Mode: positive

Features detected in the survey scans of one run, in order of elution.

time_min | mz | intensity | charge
6.62 | 310.310 | 8.2e3 | 1
6.62 | 465.714 | 7.9e3 | -
6.62 | 520.234 | 7.4e3 | 1
6.62 | 446.300 | 6.9e3 | -
6.62 | 725.553 | 6.6e3 | 1
6.63 | 358.367 | 4.0e4 | 1
6.63 | 443.247 | 1.3e4 | -
6.63 | 505.320 | 8.6e3 | 2
6.63 | 565.256 | 7.8e3 | 1
6.63 | 273.667 | 4.5e4 | 2
6.63 | 243.644 | 1.6e4 | 1
6.63 | 270.609 | 1.2e4 | 2
6.63 | 508.604 | 8.7e3 | -
6.63 | 592.328 | 5.9e3 | 1
6.64 | 528.342 | 1.8e4 | -
6.64 | 272.659 | 1.3e4 | 2
6.64 | 525.310 | 9.0e3 | 2
6.64 | 548.608 | 7.6e3 | -
6.64 | 632.325 | 6.3e3 | 1
6.64 | 586.327 | 5.9e3 | -
6.64 | 485.279 | 5.9e3 | 2
6.65 | 293.662 | 4.1e4 | 2
6.65 | 468.527 | 9.1e3 | -
6.65 | 450.296 | 2.2e4 | 1
6.65 | 463.210 | 9.0e3 | -
6.66 | 368.352 | 4.1e4 | 1
6.66 | 253.633 | 2.0e4 | 2
6.66 | 490.290 | 2.0e4 | 1
6.67 | 736.480 | 7.5e3 | 1
6.67 | 473.262 | 5.8e3 | -
6.68 | 510.585 | 3.2e4 | 1
6.68 | 594.305 | 1.6e4 | 1
6.68 | 316.629 | 7.3e3 | 2
6.68 | 283.661 | 9.9e3 | -
6.69 | 331.262 | 9.8e3 | 1
6.69 | 506.325 | 3.1e4 | 1
6.70 | 692.457 | 6.9e3 | 1
6.70 | 371.275 | 4.0e4 | 1
6.71 | 305.269 | 3.6e4 | 1
6.71 | 350.325 | 2.2e4 | 1
6.71 | 349.294 | 2.0e4 | -
6.71 | 151.096 | 8.8e3 | -
6.72 | 228.233 | 2.6e4 | -
6.73 | 245.635 | 1.2e4 | 2
6.73 | 474.294 | 1.1e4 | 1
6.73 | 123.040 | 7.6e3 | -
6.73 | 648.431 | 6.4e3 | 1
6.73 | 447.217 | 6.0e3 | 1
6.73 | 490.259 | 5.9e3 | 1
6.74 | 453.314 | 3.1e4 | -
6.74 | 426.357 | 9.2e3 | -
6.74 | 634.450 | 6.3e3 | 1
6.75 | 167.012 | 7.6e3 | -
6.76 | 110.008 | 1.0e4 | -
6.77 | 81.521 | 1.7e4 | -
6.77 | 184.002 | 6.1e3 | -
6.77 | 142.977 | 1.6e4 | -
6.77 | 590.426 | 7.5e3 | 1
6.78 | 494.321 | 2.2e4 | 1
6.78 | 112.978 | 6.0e3 | -
6.79 | 158.027 | 2.1e4 | -
6.79 | 143.996 | 9.8e3 | -
6.79 | 185.114 | 5.6e3 | -
6.79 | 349.273 | 8.4e3 | -
6.79 | 546.397 | 7.1e3 | 1
6.80 | 536.370 | 4.3e4 | -
6.80 | 532.383 | 3.3e4 | -
6.80 | 537.365 | 1.1e4 | -
6.80 | 534.391 | 1.0e4 | 1
6.80 | 512.309 | 8.1e3 | 1
6.80 | 255.945 | 6.9e3 | -
6.80 | 485.233 | 5.6e3 | -
6.80 | 372.289 | 1.7e4 | 1
6.80 | 287.662 | 7.0e3 | 2
6.81 | 115.963 | 7.2e3 | -
6.81 | 558.352 | 5.7e3 | -
6.81 | 644.376 | 3.0e4 | 1
6.81 | 341.664 | 7.6e3 | 2
6.82 | 472.397 | 6.4e3 | 1
6.83 | 533.387 | 8.6e3 | -
6.84 | 360.361 | 1.2e4 | 1
6.84 | 523.235 | 6.6e3 | -
6.84 | 313.272 | 1.0e4 | -
6.84 | 507.265 | 7.5e3 | -
6.85 | 245.635 | 2.5e4 | 2
6.85 | 447.216 | 1.1e4 | 1
6.85 | 125.082 | 5.9e3 | -
6.85 | 428.584 | 4.4e4 | 1
6.85 | 474.295 | 2.8e4 | 1
6.85 | 452.530 | 1.5e4 | -
6.85 | 428.748 | 6.6e3 | -
6.85 | 280.297 | 5.8e3 | -
6.86 | 450.356 | 3.7e4 | 1
6.86 | 324.290 | 2.2e4 | 1
6.86 | 346.270 | 1.5e4 | 1
6.86 | 574.387 | 1.1e4 | 1
6.87 | 494.358 | 1.5e4 | 1
6.87 | 370.271 | 1.3e4 | -
6.87 | 496.374 | 1.0e4 | -
6.87 | 348.288 | 8.5e3 | -
6.87 | 516.355 | 5.6e3 | -
6.88 | 480.308 | 5.6e3 | -
6.88 | 260.641 | 5.3e4 | 2
6.88 | 520.272 | 3.0e4 | 1
6.88 | 477.228 | 2.4e4 | -
6.88 | 482.546 | 2.1e4 | -
6.88 | 501.296 | 5.9e3 | 2
6.89 | 476.371 | 7.9e3 | 1
6.89 | 522.320 | 7.0e3 | 2
6.90 | 282.164 | 1.7e4 | -
6.90 | 184.073 | 1.2e4 | -
6.90 | 562.324 | 1.1e4 | 1
6.90 | 490.328 | 8.8e3 | -
6.90 | 631.329 | 7.0e3 | 1
6.90 | 506.356 | 6.2e3 | -
6.91 | 524.602 | 3.0e4 | 1
6.91 | 608.322 | 1.6e4 | 1
6.91 | 323.639 | 6.8e3 | 2
6.91 | 240.099 | 6.3e3 | -
6.91 | 104.106 | 4.5e4 | 1
6.92 | 312.362 | 5.6e3 | -
6.94 | 614.360 | 6.3e3 | 1
6.95 | 99.513 | 7.2e3 | -
6.96 | 124.087 | 4.9e4 | -
6.96 | 225.911 | 8.4e3 | -
6.96 | 396.285 | 6.3e3 | 1
6.96 | 422.274 | 7.8e3 | -
6.96 | 399.769 | 7.3e3 | 1
6.97 | 478.329 | 1.9e4 | 1
6.97 | 309.203 | 9.9e3 | -
6.97 | 217.104 | 5.9e3 | -
6.98 | 574.386 | 1.4e4 | 1
6.98 | 125.084 | 6.6e3 | -
6.98 | 184.984 | 6.2e3 | -
6.99 | 508.338 | 1.5e4 | 1
6.99 | 367.320 | 8.1e3 | -
7.00 | 725.554 | 3.8e4 | 1
7.00 | 480.404 | 2.5e4 | 1
7.00 | 808.582 | 2.2e4 | 1
7.00 | 780.548 | 1.7e4 | 1
7.00 | 448.290 | 1.0e4 | -
7.00 | 596.367 | 8.5e3 | 1
7.00 | 368.259 | 7.4e3 | -
7.00 | 572.368 | 2.8e4 | 1
7.00 | 628.381 | 2.1e4 | 1
7.00 | 385.290 | 1.2e4 | -
7.00 | 867.536 | 9.0e3 | 1
7.00 | 399.215 | 8.0e3 | -
7.00 | 441.191 | 6.7e3 | -
7.00 | 588.255 | 6.6e3 | -
7.00 | 806.564 | 6.2e3 | 1
7.00 | 754.532 | 6.0e3 | -
7.01 | 338.347 | 9.2e3 | -
7.02 | 550.387 | 4.5e4 | 1
7.02 | 269.643 | 3.0e4 | 2
7.02 | 566.276 | 2.2e4 | 1
7.02 | 518.255 | 1.9e4 | 1
7.02 | 529.254 | 7.8e3 | 2
7.02 | 583.270 | 6.2e3 | 1
7.02 | 302.616 | 6.0e3 | 2
7.02 | 367.183 | 5.5e3 | 2
7.02 | 504.533 | 5.3e4 | 1
7.02 | 538.244 | 3.6e4 | 1
7.02 | 760.928 | 1.7e4 | 2
7.02 | 500.245 | 1.6e4 | -
7.02 | 940.531 | 1.4e4 | 1
7.02 | 520.773 | 1.3e4 | 1
7.02 | 252.649 | 1.0e4 | 1
7.02 | 512.282 | 1.0e4 | 2
7.02 | 470.770 | 7.4e3 | 2
7.02 | 262.637 | 6.0e3 | -
7.02 | 762.588 | 5.6e3 | -
7.02 | 501.527 | 5.6e3 | -
7.02 | 291.139 | 5.5e3 | -
7.02 | 279.612 | 5.5e3 | -
7.03 | 464.531 | 5.0e4 | 1
7.03 | 421.271 | 3.7e4 | -
7.03 | 985.611 | 3.5e4 | 1
7.03 | 502.297 | 3.5e4 | -
7.03 | 483.999 | 3.2e4 | -
7.03 | 273.166 | 2.6e4 | -
7.03 | 482.946 | 2.3e4 | -
7.03 | 485.152 | 1.4e4 | -
7.03 | 486.776 | 1.0e4 | -
7.03 | 487.914 | 9.4e3 | -
7.03 | 958.536 | 9.4e3 | 1
7.03 | 464.703 | 9.4e3 | -
7.03 | 484.103 | 9.4e3 | -
7.03 | 459.218 | 7.7e3 | 1
7.03 | 503.292 | 7.4e3 | -
7.03 | 270.625 | 5.8e3 | -
7.03 | 752.938 | 5.7e3 | 1
7.03 | 502.800 | 7.4e3 | -
7.05 | 514.333 | 3.6e4 | 2
7.05 | 781.952 | 1.0e4 | 2
7.05 | 531.308 | 2.2e4 | 2
7.05 | 500.800 | 9.6e3 | -
7.05 | 523.823 | 8.1e3 | -
7.05 | 274.171 | 7.1e3 | 2
7.05 | 522.556 | 6.2e3 | -
7.06 | 525.019 | 4.3e4 | -
7.06 | 527.484 | 2.5e4 | -
7.06 | 184.073 | 2.2e4 | -
7.06 | 294.187 | 2.0e4 | 2
7.06 | 528.913 | 1.8e4 | -
7.06 | 530.375 | 1.5e4 | -
7.06 | 527.596 | 1.0e4 | -
7.06 | 794.990 | 7.9e3 | 2
7.06 | 533.306 | 7.7e3 | 2
7.06 | 272.659 | 5.9e3 | -
7.06 | 805.025 | 3.3e4 | 2
7.06 | 535.859 | 2.3e4 | 2
7.06 | 541.294 | 9.4e3 | 2
7.06 | 283.179 | 8.7e3 | -
7.06 | 797.035 | 7.5e3 | 2
7.06 | 274.175 | 6.9e3 | -
7.06 | 442.388 | 6.6e3 | 1
7.07 | 552.329 | 2.5e4 | 2
7.07 | 535.357 | 2.0e4 | 1
7.07 | 554.333 | 1.3e4 | 2
7.07 | 311.163 | 1.2e4 | 2
7.07 | 491.795 | 1.2e4 | 2
7.07 | 283.661 | 9.2e3 | 2
7.07 | 291.646 | 8.9e3 | 2
7.07 | 375.218 | 7.9e3 | -
7.07 | 839.520 | 7.7e3 | 2
7.07 | 312.159 | 5.6e3 | 2
7.07 | 290.663 | 3.4e4 | -
7.07 | 808.026 | 1.2e4 | 2
7.07 | 592.345 | 9.9e3 | 1
7.07 | 303.192 | 9.6e3 | 2
7.07 | 375.212 | 6.6e3 | 3
7.07 | 512.416 | 6.0e3 | 1
7.08 | 546.774 | 2.8e4 | -
7.08 | 323.638 | 1.4e4 | 2
7.08 | 625.312 | 1.3e4 | -
7.08 | 600.400 | 1.1e4 | 1
7.08 | 626.302 | 8.1e3 | -
7.08 | 332.624 | 6.5e3 | 2
7.08 | 315.650 | 5.9e3 | 2
7.08 | 646.275 | 1.9e4 | 1
7.08 | 614.339 | 7.3e3 | 1
7.09 | 631.326 | 2.3e4 | 1
7.09 | 355.283 | 6.7e3 | -
7.10 | 429.317 | 7.5e3 | 1
7.11 | 385.293 | 6.3e3 | -
7.12 | 125.987 | 4.5e4 | -
7.12 | 475.281 | 8.5e3 | 1
7.13 | 441.297 | 1.2e4 | 1
7.13 | 339.288 | 9.5e3 | -
7.13 | 273.646 | 2.9e4 | 2
7.13 | 508.567 | 2.3e4 | -
7.13 | 490.329 | 2.2e4 | 1
7.13 | 367.320 | 2.1e4 | 1
7.13 | 503.245 | 1.5e4 | -
7.14 | 425.265 | 1.6e4 | 1
7.14 | 403.282 | 9.6e3 | 1
7.15 | 588.341 | 1.3e4 | 1
7.15 | 513.295 | 9.5e3 | 1
7.15 | 572.613 | 6.0e3 | -
7.15 | 657.343 | 5.7e3 | 1
7.15 | 550.623 | 4.8e4 | 1
7.15 | 634.338 | 1.3e4 | 1
7.15 | 550.810 | 7.8e3 | -
7.15 | 286.681 | 7.7e3 | 2
7.15 | 303.656 | 7.1e3 | -
7.16 | 533.387 | 8.4e3 | 1
7.16 | 488.357 | 1.8e4 | -
7.16 | 214.917 | 6.7e3 | -
7.17 | 361.235 | 1.0e4 | -
7.17 | 110.008 | 6.7e3 | -
7.17 | 140.998 | 1.2e4 | -
7.17 | 84.960 | 1.0e4 | -
7.17 | 142.978 | 9.4e3 | -
7.18 | 411.307 | 1.2e4 | 1
7.18 | 225.911 | 7.1e3 | 1
7.20 | 409.164 | 6.4e3 | -
7.20 | 359.151 | 3.4e4 | 1
7.20 | 325.201 | 2.1e4 | 1
7.20 | 347.195 | 1.9e4 | 1
7.20 | 357.146 | 8.0e3 | 1
7.20 | 303.548 | 7.6e3 | -
7.21 | 285.221 | 5.4e4 | 1
7.21 | 267.210 | 1.7e4 | 1
7.21 | 282.635 | 9.7e3 | -
7.21 | 422.729 | 9.0e3 | 1
7.21 | 867.540 | 8.9e3 | -
7.21 | 727.563 | 5.9e3 | -
7.22 | 735.416 | 5.1e4 | 1
7.22 | 300.289 | 3.2e4 | 1
7.22 | 463.261 | 8.9e3 | -
7.22 | 567.274 | 6.4e3 | -
7.22 | 388.392 | 5.9e3 | -
7.22 | 504.778 | 5.6e3 | 1
7.22 | 488.538 | 3.6e4 | -
7.22 | 931.647 | 3.1e4 | 1
7.22 | 450.333 | 1.6e4 | 1
7.22 | 484.251 | 1.5e4 | -
7.22 | 265.166 | 1.2e4 | 2
7.22 | 470.690 | 1.0e4 | -
7.22 | 762.595 | 1.0e4 | -
7.22 | 471.828 | 1.0e4 | -
7.22 | 261.643 | 9.3e3 | -
7.22 | 987.570 | 8.5e3 | 1
7.22 | 716.594 | 7.8e3 | 1
7.22 | 751.398 | 6.2e3 | 1
7.23 | 445.269 | 4.9e4 | 1
7.23 | 312.325 | 3.9e4 | 1
7.23 | 448.318 | 3.8e4 | -
7.23 | 969.593 | 3.6e4 | 1
7.23 | 522.248 | 2.9e4 | 1
7.23 | 467.999 | 2.8e4 | -
7.23 | 466.942 | 2.4e4 | -
7.23 | 392.291 | 2.2e4 | 1
7.23 | 477.314 | 2.1e4 | 2
7.23 | 469.111 | 2.1e4 | -
7.23 | 253.652 | 2.0e4 | 2
7.23 | 478.319 | 1.1e4 | -
7.23 | 953.622 | 1.0e4 | 1
7.23 | 470.548 | 1.0e4 | -
7.23 | 244.654 | 1.0e4 | -
7.23 | 502.261 | 1.0e4 | -
7.23 | 423.286 | 1.0e4 | 1
7.23 | 975.608 | 8.3e3 | 1
7.23 | 926.550 | 7.1e3 | -
7.23 | 736.938 | 5.7e3 | 1
7.23 | 447.284 | 5.5e3 | -
7.23 | 730.534 | 5.5e3 | -
7.24 | 282.140 | 8.3e3 | -
7.24 | 705.582 | 7.3e3 | 1
7.24 | 274.168 | 6.7e3 | -
7.25 | 508.604 | 1.1e4 | -
7.25 | 534.302 | 7.6e3 | 1
7.25 | 507.333 | 7.3e3 | 2
7.25 | 379.283 | 1.2e4 | 1
7.25 | 510.622 | 9.9e3 | -
7.25 | 473.299 | 6.1e3 | -
7.26 | 733.403 | 7.1e3 | 1
7.26 | 274.673 | 1.5e4 | -
7.26 | 282.635 | 1.3e4 | -
7.26 | 867.539 | 8.6e3 | 1
7.26 | 401.264 | 6.1e3 | 1
7.27 | 564.262 | 1.0e4 | -
7.27 | 548.295 | 3.1e4 | 1
7.27 | 485.112 | 1.1e4 | 1
7.28 | 104.106 | 1.7e4 | -
7.28 | 496.339 | 1.4e4 | 1
7.28 | 538.385 | 1.1e4 | 1
7.28 | 560.371 | 6.5e3 | 1
7.29 | 279.233 | 4.2e4 | 1
7.29 | 385.290 | 6.3e3 | -
7.30 | 598.384 | 6.4e3 | 1
7.30 | 576.409 | 4.7e4 | 1
7.30 | 751.409 | 1.6e4 | -
7.31 | 492.572 | 2.1e4 | -
7.31 | 340.394 | 7.2e3 | -
7.31 | 487.248 | 6.5e3 | -
7.31 | 530.292 | 6.0e3 | 1
7.32 | 514.327 | 4.7e4 | 1
7.32 | 265.650 | 1.2e4 | -
7.32 | 534.358 | 3.0e4 | 1
7.32 | 371.269 | 1.0e4 | 1
7.33 | 377.265 | 8.4e3 | 1
7.33 | 263.237 | 9.5e3 | -
7.33 | 337.271 | 8.4e3 | -
7.33 | 558.389 | 7.0e3 | -
7.33 | 355.283 | 5.6e3 | 1
7.34 | 536.406 | 2.6e4 | -
7.34 | 280.235 | 6.4e3 | -
7.35 | 317.179 | 7.7e3 | -
7.35 | 335.151 | 6.5e3 | 1
7.36 | 142.977 | 6.5e3 | -
7.37 | 379.280 | 5.7e3 | -
7.37 | 326.305 | 4.7e4 | 1
7.37 | 348.286 | 1.0e4 | 1
7.38 | 548.407 | 5.5e3 | -
7.39 | 361.234 | 1.2e4 | 1
7.39 | 143.959 | 6.7e3 | -
7.39 | 185.115 | 6.0e3 | -
7.40 | 184.984 | 8.3e3 | 1
7.40 | 478.328 | 8.0e3 | 1
7.40 | 399.770 | 7.3e3 | 1
7.41 | 496.340 | 2.7e4 | 1
7.41 | 735.416 | 1.7e4 | 1
7.41 | 99.513 | 8.4e3 | -
7.41 | 217.104 | 7.2e3 | -
7.41 | 518.324 | 5.5e3 | 1
7.41 | 279.233 | 7.0e3 | -
7.43 | 494.355 | 6.8e3 | -
7.43 | 538.386 | 2.9e4 | 1
7.45 | 560.370 | 1.7e4 | 1
7.46 | 329.577 | 5.2e4 | 1
7.46 | 351.219 | 4.8e4 | 1
7.46 | 293.225 | 3.8e4 | 1
7.46 | 766.568 | 2.5e4 | 1
7.46 | 768.577 | 2.0e4 | -
7.46 | 383.166 | 1.9e4 | 1
7.46 | 804.548 | 1.7e4 | 1
7.46 | 778.535 | 1.4e4 | 1
7.46 | 259.170 | 1.3e4 | 1
